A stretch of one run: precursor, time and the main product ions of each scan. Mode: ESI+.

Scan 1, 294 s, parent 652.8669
120.0806 808
129.1028 394
133.0856 1000
177.1099 368
180.1022 453
187.1452 539
261.1274 506
272.1699 689
349.1801 594
385.2513 439
393.2082 542
437.2328 667
481.2611 635
525.2822 399

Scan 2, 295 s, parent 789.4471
120.0807 1000
129.0988 673
136.0743 368
187.1442 788
199.1766 389
228.1337 601
272.1710 434
281.1217 389
410.2733 420
454.1943 753
493.2641 397
606.3633 366
624.3674 389
789.4462 500

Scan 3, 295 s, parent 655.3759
111.0447 300
120.0801 475
129.1025 493
133.0853 1000
175.1196 274
177.1107 437
187.1427 751
229.1552 260
243.1221 297
272.1695 388
349.1834 241
481.2601 238
652.3408 370
652.8412 313

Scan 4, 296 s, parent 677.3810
120.0802 380
133.0847 679
136.0757 216
177.1119 437
180.1011 218
302.1505 200
331.1751 188
393.2061 277
451.1993 312
481.2592 350
674.3538 1000
674.8568 957
675.3585 312
675.8563 311

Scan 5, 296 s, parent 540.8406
110.0693 508
120.0807 579
129.1008 535
136.0746 348
166.0843 417
173.1284 342
180.0992 1000
181.0489 302
190.0811 292
201.1220 371
203.1381 435
215.1382 590
263.1019 300
296.1577 331

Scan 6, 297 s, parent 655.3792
111.0443 181
120.0807 251
129.1019 319
130.0666 151
133.0852 1000
136.0738 248
155.0684 215
175.1157 183
177.1111 430
180.1014 168
187.1446 402
239.1486 175
272.1705 324
287.1518 182

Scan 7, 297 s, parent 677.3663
120.0805 93
133.0855 128
155.0810 68
177.1109 96
187.1438 71
302.1463 69
437.2347 89
451.2003 99
481.2610 80
525.2906 72
674.3534 280
674.8568 206
675.3575 76
677.3618 1000

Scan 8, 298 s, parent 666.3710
120.0806 304
129.1005 437
133.0847 967
136.0746 370
177.1111 825
180.1014 469
217.1049 427
287.1454 395
349.1832 444
393.2066 1000
437.2336 707
481.2597 563
482.2611 301
525.2865 462

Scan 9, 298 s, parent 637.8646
136.0756 243
159.0908 206
171.1477 152
175.1178 218
180.0986 155
185.1636 164
199.1444 156
199.1791 885
227.1745 1000
228.1776 257
256.1437 143
284.1367 145
286.1470 150
326.2422 419

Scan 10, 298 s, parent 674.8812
120.0804 527
133.0850 1000
136.0742 281
137.0587 301
144.0766 352
177.1108 556
180.0990 278
261.1298 285
305.1534 407
393.2098 366
437.2369 394
451.1989 416
481.2621 440
525.2887 303

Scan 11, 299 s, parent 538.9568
129.1021 293
130.0641 134
159.0916 1000
159.1115 858
170.0594 185
175.1177 368
186.1217 143
187.1071 142
200.1386 250
271.1759 150
283.1392 172
301.1281 166
401.2859 156
515.3276 301

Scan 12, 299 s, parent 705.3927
120.0810 139
133.0860 185
144.0651 149
162.0753 985
176.1099 112
236.0909 113
272.1711 157
319.2427 114
337.2512 561
338.2558 125
355.2616 115
490.2943 1000
491.2959 378
492.3023 121

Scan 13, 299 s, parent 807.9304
120.0793 274
129.1013 331
159.1123 1000
175.1182 255
180.1014 211
187.1083 308
187.1413 356
272.1664 255
283.1376 317
303.1681 301
329.1463 244
701.4090 325
714.8786 284
807.9343 740

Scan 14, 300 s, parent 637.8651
120.0796 650
129.1019 650
136.0745 460
159.0932 484
166.0869 855
180.0999 797
194.0798 639
199.1795 807
201.1231 452
227.1727 825
273.1600 456
301.1525 1000
302.1520 394
319.1642 675

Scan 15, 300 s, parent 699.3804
133.0859 119
175.0933 54
177.1116 83
187.1436 67
305.1529 53
349.1834 80
393.2092 65
437.2346 82
481.2638 102
525.2850 95
696.3669 227
696.8703 172
697.3704 194
699.3770 1000

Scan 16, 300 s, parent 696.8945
120.0805 410
133.0860 1000
177.1127 726
180.1004 369
187.1434 504
229.1555 315
261.1296 397
305.1559 318
349.1825 474
393.2083 320
437.2347 601
481.2589 666
525.2873 727
569.3112 383

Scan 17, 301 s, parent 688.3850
120.0804 613
129.1022 387
133.0856 960
177.1113 566
180.1000 453
201.1200 358
229.1526 323
261.1310 625
305.1569 384
349.1848 353
393.2061 651
437.2334 606
481.2599 1000
525.2878 613

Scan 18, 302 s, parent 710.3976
120.0809 311
133.0859 1000
136.0738 280
166.0880 313
177.1115 665
180.1002 434
261.1289 336
305.1563 278
349.1799 590
375.1974 279
393.2072 424
437.2329 545
481.2619 649
569.3140 383

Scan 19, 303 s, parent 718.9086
120.0819 197
133.0858 1000
137.0600 155
177.1118 487
243.1230 210
261.1301 201
287.1451 219
305.1552 523
349.1804 287
393.2101 264
437.2355 358
481.2630 322
525.2849 419
569.3137 251

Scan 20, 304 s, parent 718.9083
133.0856 1000
177.1108 669
215.1351 197
221.1390 221
261.1317 310
283.1754 175
287.1488 213
305.1570 199
349.1811 392
393.2072 387
437.2332 495
481.2605 368
525.2862 356
569.3160 297

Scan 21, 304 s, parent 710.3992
120.0810 426
133.0850 1000
177.1115 922
180.1009 505
229.1539 344
303.1724 359
305.1572 418
349.1828 793
393.2061 540
437.2334 691
481.2599 615
525.2895 841
569.3120 431
613.3444 406

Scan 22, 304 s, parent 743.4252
120.0808 338
133.0854 1000
136.0749 215
177.1112 699
180.0993 232
243.1247 245
303.1671 216
305.1562 261
393.2057 280
419.2229 228
437.2327 323
740.3927 949
740.8957 523
741.4022 312

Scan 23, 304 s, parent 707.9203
120.0806 286
129.1033 296
133.0852 1000
173.0913 291
175.1194 271
177.1113 354
180.1040 375
272.1725 234
305.1567 350
393.2092 561
437.2336 323
481.2629 583
525.2816 280
613.3376 296

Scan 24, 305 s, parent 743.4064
133.0856 137
177.1111 90
180.1017 51
261.1273 55
305.1572 69
349.1829 48
437.2319 65
481.2601 84
525.2820 49
639.3342 50
740.3934 225
740.8965 165
741.3945 104
743.4020 1000

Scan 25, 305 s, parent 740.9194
111.0421 180
133.0854 1000
177.1110 602
180.1025 196
221.1364 160
243.1225 180
261.1319 244
287.1444 196
305.1540 277
349.1812 213
437.2329 542
481.2619 380
525.2867 276
569.3168 224

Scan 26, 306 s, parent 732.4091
133.0852 1000
134.0882 162
177.1105 321
199.0958 201
215.1364 282
217.1050 205
243.1221 163
261.1290 251
305.1539 215
349.1832 210
393.2083 239
437.2350 368
481.2599 428
525.2868 248

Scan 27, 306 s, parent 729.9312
120.0807 207
129.1014 325
133.0857 1000
177.1107 571
180.1039 420
221.1358 269
243.1217 244
261.1286 347
349.1825 271
393.2080 368
437.2356 216
481.2596 339
525.2863 304
569.3075 414

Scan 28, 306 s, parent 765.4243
110.0704 118
120.0784 168
129.1020 170
133.0856 493
177.1120 446
187.1441 344
261.1248 126
317.0634 130
433.1370 169
481.2570 112
762.4052 234
762.9100 137
763.4061 173
765.4154 1000

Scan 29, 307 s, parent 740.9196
120.0813 288
129.1010 290
133.0852 1000
155.0717 273
175.0947 356
177.1104 586
243.1203 239
287.1434 271
349.1835 314
393.2091 316
437.2328 324
481.2584 351
525.2820 374
613.3369 241

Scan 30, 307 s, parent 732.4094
129.1010 279
133.0857 1000
177.1095 441
180.0997 403
243.1205 210
305.1536 226
327.1999 207
349.1794 494
393.2072 355
437.2303 375
438.2341 212
481.2602 449
525.2890 388
569.3088 225

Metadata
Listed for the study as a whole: Homo sapiens, Rattus norvegicus
Mass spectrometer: maXis
Preparation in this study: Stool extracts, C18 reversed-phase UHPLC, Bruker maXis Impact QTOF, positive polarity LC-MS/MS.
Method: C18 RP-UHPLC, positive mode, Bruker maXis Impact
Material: stool
Study: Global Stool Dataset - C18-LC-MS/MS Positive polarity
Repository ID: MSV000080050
